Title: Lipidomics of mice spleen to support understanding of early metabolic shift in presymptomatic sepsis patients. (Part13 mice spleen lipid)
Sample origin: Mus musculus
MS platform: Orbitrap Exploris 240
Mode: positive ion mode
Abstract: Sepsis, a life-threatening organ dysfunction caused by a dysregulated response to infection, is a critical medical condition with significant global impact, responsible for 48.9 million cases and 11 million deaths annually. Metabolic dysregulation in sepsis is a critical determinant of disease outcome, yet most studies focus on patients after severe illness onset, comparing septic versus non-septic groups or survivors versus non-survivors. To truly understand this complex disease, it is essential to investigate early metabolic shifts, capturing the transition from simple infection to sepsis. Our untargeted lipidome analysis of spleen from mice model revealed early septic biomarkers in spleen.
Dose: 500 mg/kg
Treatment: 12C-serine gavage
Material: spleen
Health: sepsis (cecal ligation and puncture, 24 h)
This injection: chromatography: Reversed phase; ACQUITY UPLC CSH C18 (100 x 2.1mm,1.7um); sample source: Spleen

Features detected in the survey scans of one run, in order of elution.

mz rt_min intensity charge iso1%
1190.821 7.62 5.5e5 - -
227.452 7.62 4.3e5 - -
526.431 7.62 3.4e5 - -
720.552 7.63 1.9e6 1 59
849.546 7.63 6.7e5 - -
865.531 7.63 5.5e5 - -
1173.847 7.63 5.4e5 2 102
1197.820 7.63 5.1e5 - -
227.449 7.63 3.8e5 - -
703.214 7.63 3.3e5 - -
781.055 7.64 1.8e6 - -
777.541 7.64 1.6e6 2 109
769.556 7.64 1.2e6 2 142
1148.336 7.64 9.5e5 2 154
1182.332 7.64 9.2e5 2 144
815.554 7.64 8.7e5 1 65
831.658 7.64 8.5e5 1 59
917.544 7.64 7.6e5 1 54
811.540 7.64 7.3e5 2 68
914.528 7.64 5.2e5 1 73
985.528 7.64 4.4e5 - -
842.522 7.65 2.0e6 1 44
398.762 7.65 1.3e6 2 60
1149.840 7.65 9.5e5 - -
1156.829 7.65 8.8e5 2 125
816.621 7.65 7.3e5 - -
802.244 7.65 5.4e5 - -
1159.336 7.65 5.0e5 2 126
686.181 7.65 4.0e5 - -
815.052 7.65 3.8e5 - -
1206.832 7.65 3.7e5 - -
512.416 7.65 2.8e5 - -
848.544 7.66 1.2e6 - -
910.511 7.66 6.5e5 - -
942.527 7.66 4.8e5 - -
759.645 7.67 2.1e6 - -
797.161 7.67 1.5e6 1 73
783.186 7.67 9.1e5 - -
817.622 7.67 6.8e5 - -
746.257 7.67 5.2e5 - -
827.544 7.67 3.9e5 - -
711.205 7.67 2.7e5 - -
818.278 7.70 2.1e6 1 74
840.562 7.70 7.0e5 - -
866.529 7.70 2.9e5 - -
781.187 7.71 1.2e6 1 73
784.186 7.71 4.3e5 - -
911.511 7.71 3.3e5 - -
528.410 7.71 3.2e5 - -
706.539 7.71 3.1e5 - -
860.541 7.71 3.1e5 - -
690.508 7.72 1.5e6 1 46
552.499 7.72 6.4e5 1 51
832.498 7.72 2.7e5 - -
424.364 7.73 2.3e5 - -
625.588 7.74 3.1e5 1 44
574.481 7.75 3.3e5 - -
724.529 7.78 3.9e5 1 52
884.618 7.78 2.2e5 - -
688.216 7.81 3.3e5 - -
686.220 7.82 7.4e5 - -
710.511 7.82 3.8e5 - -
728.267 7.83 2.1e6 1 69
880.261 7.84 7.0e5 - -
742.282 7.84 4.3e5 1 75
883.262 7.84 3.1e5 - -
941.228 7.84 2.6e5 - -
826.490 7.84 2.2e5 - -
714.250 7.84 2.2e5 1 68
717.590 7.85 1.4e6 1 46
721.162 7.85 2.1e5 - -
411.770 7.86 4.5e5 - -
593.159 7.86 4.2e5 1 53
895.276 7.86 3.5e5 1 76
730.574 7.86 3.2e5 - -
807.068 7.86 3.1e5 - -
857.186 7.86 2.9e5 - -
536.503 7.86 2.4e5 - -
754.540 7.86 2.3e5 - -
816.552 7.87 1.9e6 1 38
853.230 7.87 1.6e6 1 79
820.585 7.87 1.1e6 1 53
908.294 7.87 6.7e5 1 85
874.559 7.87 5.0e5 1 55
940.226 7.87 3.6e5 - -
857.673 7.87 2.6e5 1 62
660.488 7.87 2.6e5 - -
816.590 7.87 2.4e5 1 79
747.574 7.87 2.4e5 - -
968.257 7.87 2.2e5 - -
836.199 7.87 2.2e5 - -
873.163 7.87 2.1e5 - -
852.230 7.88 1.8e6 - -
856.584 7.88 1.4e6 1 56
912.198 7.88 6.3e5 1 78
868.539 7.88 6.2e5 1 57
810.524 7.88 4.1e5 - -
894.275 7.88 3.7e5 - -
940.544 7.88 3.7e5 1 52
968.542 7.88 3.3e5 - -
936.525 7.88 3.0e5 - -
795.572 7.88 2.8e5 2 91
969.261 7.88 2.5e5 - -
864.526 7.88 2.5e5 - -
817.193 7.88 2.2e5 - -
690.542 7.88 2.1e5 1 60
762.504 7.89 1.8e6 1 56
778.473 7.89 4.8e5 1 58
843.637 7.89 4.3e5 1 54
872.555 7.89 4.1e5 1 52
942.229 7.89 2.4e5 - -
881.261 7.90 6.6e5 1 81
1480.040 7.90 5.0e5 1 104
891.546 7.90 3.1e5 - -
818.559 7.90 3.1e5 - -
846.457 7.90 2.7e5 - -
837.202 7.90 2.2e5 - -
813.609 7.91 4.5e5 1 61
784.708 7.91 4.3e5 - -
943.557 7.91 3.6e5 - -
782.030 7.91 3.3e5 - -
824.473 7.91 2.8e5 1 61
236.168 7.91 2.6e5 - -
1001.515 7.91 2.2e5 - -
371.241 7.93 4.5e5 - -
774.544 7.93 4.4e5 - -
331.248 7.93 2.1e5 - -
842.631 7.94 4.1e5 - -
775.549 7.94 3.7e5 1 39
222.112 7.94 2.3e5 - -
748.530 7.98 4.1e5 1 60
640.587 7.98 2.8e5 - -
283.175 7.98 2.2e5 - -
768.589 7.99 3.2e5 - -
860.616 8.00 1.3e6 1 49
389.397 8.00 3.3e5 - -
892.294 8.00 2.5e5 - -
300.062 8.01 5.3e5 - -
258.098 8.01 2.4e5 - -
371.101 8.02 1.0e6 - -
760.201 8.02 6.0e5 - -
1166.134 8.02 5.0e5 1 83
304.300 8.02 3.8e5 - -
817.214 8.03 1.6e6 1 45
1164.136 8.03 5.3e5 - -
231.064 8.03 5.0e5 - -
1220.199 8.03 4.4e5 1 95
951.282 8.05 2.1e6 - -
892.231 8.05 1.7e6 1 49
878.283 8.05 1.2e6 1 86
429.089 8.05 9.7e5 1 36
1024.342 8.05 5.1e5 - -
703.215 8.05 4.7e5 - -
203.086 8.06 1.9e6 - -
285.010 8.06 1.4e6 - -
911.248 8.06 6.7e5 - -
227.022 8.06 5.7e5 - -
975.280 8.06 5.7e5 1 68
227.451 8.06 5.2e5 - -
281.051 8.06 4.7e5 - -
372.101 8.06 4.4e5 - -
274.275 8.06 3.3e5 - -
985.331 8.07 2.5e6 1 56
815.215 8.07 2.2e6 1 82
965.297 8.07 2.1e6 - -
744.175 8.07 2.1e6 - -
268.978 8.07 1.8e6 - -
745.174 8.07 1.7e6 1 49
938.287 8.07 1.6e6 1 78
833.224 8.07 1.3e6 - -
308.026 8.07 1.1e6 - -
231.071 8.07 8.8e5 - -
357.067 8.07 7.7e5 - -
231.571 8.07 7.2e5 - -
655.123 8.07 6.7e5 - -
909.247 8.07 6.5e5 - -
950.283 8.07 5.3e5 - -
283.031 8.07 5.3e5 - -
231.314 8.07 5.1e5 - -
893.298 8.07 4.8e5 - -
463.131 8.07 4.2e5 - -
248.059 8.07 3.8e5 - -
297.083 8.07 3.2e5 - -
926.171 8.08 2.6e6 - -
356.071 8.08 1.1e6 - -
445.120 8.08 7.2e5 - -
223.064 8.08 7.0e5 - -
231.321 8.08 6.9e5 - -
906.314 8.08 6.1e5 - -
804.489 8.08 5.5e5 - -
702.213 8.08 5.1e5 - -
231.820 8.08 4.9e5 - -
269.978 8.08 4.3e5 - -
891.231 8.09 2.6e6 - -
890.234 8.09 2.5e6 - -
299.062 8.09 2.4e6 - -
839.628 8.09 5.3e5 - -
761.201 8.09 5.3e5 - -
977.283 8.09 4.6e5 - -
629.195 8.09 3.9e5 - -
282.905 8.09 3.0e5 - -
653.125 8.10 1.2e6 1 62
225.043 8.10 8.8e5 - -
834.225 8.10 8.4e5 - -
835.223 8.11 8.4e5 1 53
789.522 8.11 7.2e5 - -
892.296 8.12 4.8e5 - -
911.218 8.12 3.5e5 - -
796.584 8.13 1.2e6 - -
810.502 8.13 4.1e5 - -
554.176 8.13 3.4e5 - -
717.561 8.13 2.7e5 - -
788.518 8.14 1.2e6 - -
526.432 8.14 3.9e5 - -
906.607 8.15 9.3e5 - -
858.229 8.15 4.0e5 - -
596.224 8.15 2.7e5 - -
836.608 8.16 3.4e5 - -
580.494 8.16 3.1e5 - -
745.261 8.16 2.9e5 - -
556.442 8.16 2.2e5 - -
874.161 8.17 1.9e6 - -
875.159 8.17 1.8e6 1 55
791.571 8.17 8.2e5 - -
636.556 8.17 2.5e5 - -
868.244 8.17 2.5e5 1 71
521.327 8.17 2.5e5 - -
843.584 8.17 2.5e5 - -
826.702 8.17 2.3e5 - -
528.410 8.17 2.3e5 - -
817.192 8.19 2.2e6 - -
793.554 8.19 7.6e5 1 30
745.154 8.19 5.3e5 - -
866.246 8.19 4.7e5 - -
879.244 8.19 3.8e5 - -
719.533 8.19 3.4e5 - -
818.194 8.20 1.9e6 1 82
739.508 8.20 2.8e5 - -
873.160 8.21 2.6e6 - -
756.623 8.21 1.7e6 1 17
857.229 8.21 1.2e6 - -
877.157 8.21 5.0e5 - -
747.153 8.21 3.8e5 - -
228.105 8.21 2.3e5 - -
751.601 8.21 2.3e5 - -
832.582 8.22 8.4e5 1 49
840.588 8.22 7.5e5 1 78
878.244 8.22 3.1e5 - -
886.258 8.22 2.8e5 - -
468.390 8.22 2.3e5 - -
754.474 8.22 2.3e5 - -
909.572 8.22 2.1e5 - -
792.554 8.23 1.5e6 - -
784.490 8.23 2.9e5 - -
476.306 8.23 2.7e5 - -
893.256 8.23 2.4e5 - -
762.199 8.24 2.3e5 - -
804.532 8.25 2.5e5 - -
780.552 8.25 2.1e5 - -
738.505 8.26 7.0e5 - -
300.145 8.26 4.5e5 - -
1192.166 8.26 2.1e5 1 83
806.567 8.27 2.3e6 1 51
788.557 8.27 1.0e6 1 50
821.617 8.27 8.3e5 - -
1164.137 8.27 7.4e5 1 95
822.539 8.27 5.9e5 1 58
1464.043 8.27 2.7e5 1 102
647.459 8.27 2.2e5 1 57
986.221 8.28 3.0e5 1 67
795.608 8.28 2.9e5 - -
804.264 8.29 1.4e6 1 63
1220.199 8.29 4.2e5 1 98
1162.232 8.29 2.5e5 1 85
741.195 8.31 1.2e6 1 67
822.619 8.31 4.1e5 - -
770.510 8.32 2.2e6 1 54
786.477 8.32 7.3e5 1 50
1105.171 8.32 5.6e5 1 101
818.278 8.32 5.6e5 1 81
1104.171 8.32 4.8e5 - -
854.462 8.32 4.8e5 - -
1496.048 8.32 4.2e5 1 97
832.478 8.33 2.7e5 1 51
792.493 8.34 4.9e5 1 48
832.295 8.34 2.5e5 1 63
224.128 8.35 9.7e5 - -
371.240 8.35 5.0e5 1 19
855.466 8.35 2.2e5 - -
910.219 8.36 9.1e5 1 83
524.504 8.36 4.5e5 1 43
546.486 8.36 3.5e5 1 33
506.493 8.36 3.5e5 1 32
968.259 8.36 3.4e5 1 84
966.287 8.36 3.1e5 1 77
910.632 8.36 2.1e5 - -
700.235 8.37 1.5e6 1 65
860.617 8.39 6.9e5 1 60
970.257 8.39 2.8e5 - -
852.248 8.44 3.0e5 - -
702.588 8.45 2.7e5 1 41
836.198 8.46 2.8e5 1 79
745.548 8.46 2.3e5 - -
778.538 8.47 6.4e5 1 55
638.270 8.48 1.8e6 1 56
814.560 8.50 2.4e6 1 52
792.553 8.50 2.1e6 1 45
838.560 8.50 5.9e5 1 50
836.543 8.50 2.2e5 1 52
740.558 8.50 2.1e5 - -
764.521 8.51 4.6e5 1 53
720.583 8.54 5.8e5 - -
702.212 8.54 2.4e5 - -
596.169 8.58 1.8e6 1 54
844.622 8.58 3.5e5 1 56
797.530 8.58 2.5e5 - -
818.569 8.60 2.8e5 1 47
822.600 8.62 6.3e5 1 51
779.614 8.64 5.3e5 1 43
724.528 8.65 5.6e5 1 42
488.301 8.65 3.0e5 - -
742.576 8.68 9.1e5 1 43
954.154 8.69 1.9e6 1 87
790.572 8.69 9.2e5 1 52
1010.216 8.69 7.7e5 1 99
996.201 8.69 4.2e5 1 90
982.185 8.72 7.5e5 1 95
750.543 8.73 1.5e6 1 49
998.200 8.73 3.7e5 1 61
1076.287 8.73 2.9e5 1 52
852.232 8.74 3.7e5 1 86
875.182 8.74 3.2e5 - -
876.183 8.74 2.9e5 1 86
1074.289 8.74 2.5e5 1 100
700.235 8.75 1.1e6 1 66
910.218 8.75 4.7e5 1 78
214.918 8.78 2.3e5 - -
880.261 8.79 3.1e5 1 74
711.566 8.84 5.6e5 1 51
760.200 8.85 2.8e5 1 74
766.537 8.86 1.4e6 1 47
932.622 8.86 5.8e5 1 50
878.559 8.87 3.4e5 1 48
674.511 8.91 2.6e5 1 62
742.538 8.92 1.9e6 1 46
800.559 8.92 8.3e5 1 53
1146.215 8.94 2.3e5 - -
1160.232 8.95 1.0e6 1 114
1135.199 8.95 3.6e5 - -
1104.171 8.96 2.6e6 - -
1148.217 8.96 3.3e5 - -
794.528 8.96 3.1e5 - -
236.168 8.96 2.7e5 - -
1110.167 8.96 2.4e5 1 33
798.600 8.97 1.3e6 - -
768.494 8.97 6.8e5 - -
808.480 8.97 4.3e5 - -
1147.218 8.97 2.5e5 - -
1132.201 8.98 5.1e5 1 113
842.603 8.98 3.7e5 1 51
1470.027 8.98 3.0e5 1 100
886.632 8.99 2.6e6 1 55
1109.169 8.99 6.0e5 - -
583.508 8.99 2.3e5 1 51
1448.048 9.00 2.2e6 1 92
832.583 9.00 2.0e6 1 61
762.477 9.00 1.2e6 1 48
799.603 9.00 6.6e5 - -
830.462 9.00 5.7e5 1 53
848.557 9.00 4.9e5 1 57
743.502 9.00 2.5e5 2 132
892.432 9.00 2.4e5 1 66
371.241 9.01 6.1e5 1 24
769.497 9.01 3.1e5 - -
809.484 9.01 2.2e5 - -
908.614 9.01 2.2e5 - -
777.440 9.01 2.1e5 - -
798.452 9.02 2.4e5 - -
1455.127 9.02 2.1e5 1 83
810.500 9.04 2.4e5 - -
744.678 9.04 2.2e5 - -
986.311 9.04 2.1e5 - -
766.573 9.05 1.7e6 1 52
982.313 9.05 8.1e5 1 87
747.601 9.05 7.5e5 - -
1100.267 9.05 2.6e5 - -
753.586 9.06 1.6e6 1 50
1101.268 9.06 2.9e5 - -
891.212 9.07 1.6e6 1 90
872.555 9.07 6.1e5 1 56
955.283 9.07 5.9e5 1 73
954.282 9.07 5.4e5 - -
968.293 9.07 3.1e5 - -
717.248 9.07 2.3e5 - -
928.249 9.08 1.5e6 1 59
909.227 9.08 4.4e5 - -
911.221 9.08 3.8e5 - -
801.161 9.08 2.9e5 - -
856.583 9.09 1.8e6 1 53
714.250 9.09 9.2e5 1 65
